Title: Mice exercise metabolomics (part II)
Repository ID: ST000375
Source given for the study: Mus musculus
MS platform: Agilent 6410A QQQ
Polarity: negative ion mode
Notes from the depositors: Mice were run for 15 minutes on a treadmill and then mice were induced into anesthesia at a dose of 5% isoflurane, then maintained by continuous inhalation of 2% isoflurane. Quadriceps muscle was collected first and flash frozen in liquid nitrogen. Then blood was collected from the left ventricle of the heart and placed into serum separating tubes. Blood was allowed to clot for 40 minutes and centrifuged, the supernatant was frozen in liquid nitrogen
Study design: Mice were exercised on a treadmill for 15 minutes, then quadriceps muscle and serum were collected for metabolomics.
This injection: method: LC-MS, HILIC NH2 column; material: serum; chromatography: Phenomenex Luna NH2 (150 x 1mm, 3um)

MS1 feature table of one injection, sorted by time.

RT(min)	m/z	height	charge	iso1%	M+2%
33.54	209.071	1.4e3	-	-	-
33.54	250.984	9.6e2	-	-	-
33.55	287.914	1.3e3	-	-	-
33.55	234.006	9.7e2	-	-	-
33.57	174.960	9.0e2	-	-	-
33.59	325.023	2.2e3	-	-	-
33.59	129.094	1.4e3	-	-	-
33.59	121.033	1.1e3	-	-	-
33.59	230.990	9.2e2	-	-	-
33.60	326.030	1.5e3	-	-	-
33.60	250.043	8.3e2	-	-	-
33.60	334.146	7.7e2	-	-	-
33.62	345.092	1.6e3	-	-	-
33.62	336.904	1.0e3	1	35	-
33.64	330.086	1.2e3	-	-	-
33.65	199.808	1.2e3	-	-	-
33.65	271.091	9.9e2	-	-	-
33.65	364.892	9.5e2	-	-	-
33.67	180.994	1.0e3	-	-	-
33.67	174.062	8.4e2	-	-	-
33.69	263.057	2.2e3	-	-	-
33.69	174.958	9.8e2	-	-	-
33.69	327.026	8.3e2	-	-	-
33.69	288.070	8.3e2	-	-	-
33.70	115.079	1.9e3	-	-	-
33.72	194.909	2.0e3	-	-	-
33.74	233.927	1.6e3	-	-	-
33.74	272.886	1.0e3	-	-	-
33.74	744.950	8.7e2	-	-	-
33.74	265.149	7.8e2	-	-	-
33.77	235.183	1.1e3	-	-	-
33.79	160.844	8.9e2	-	-	-
33.79	271.163	8.1e2	-	-	-
33.80	365.033	9.2e2	-	-	-
33.80	225.084	8.4e2	-	-	-
33.82	330.923	2.0e3	-	-	-
33.82	275.110	1.0e3	-	-	-
33.84	250.045	1.0e3	-	-	-
33.84	241.222	8.7e2	-	-	-
33.84	388.132	7.9e2	-	-	-
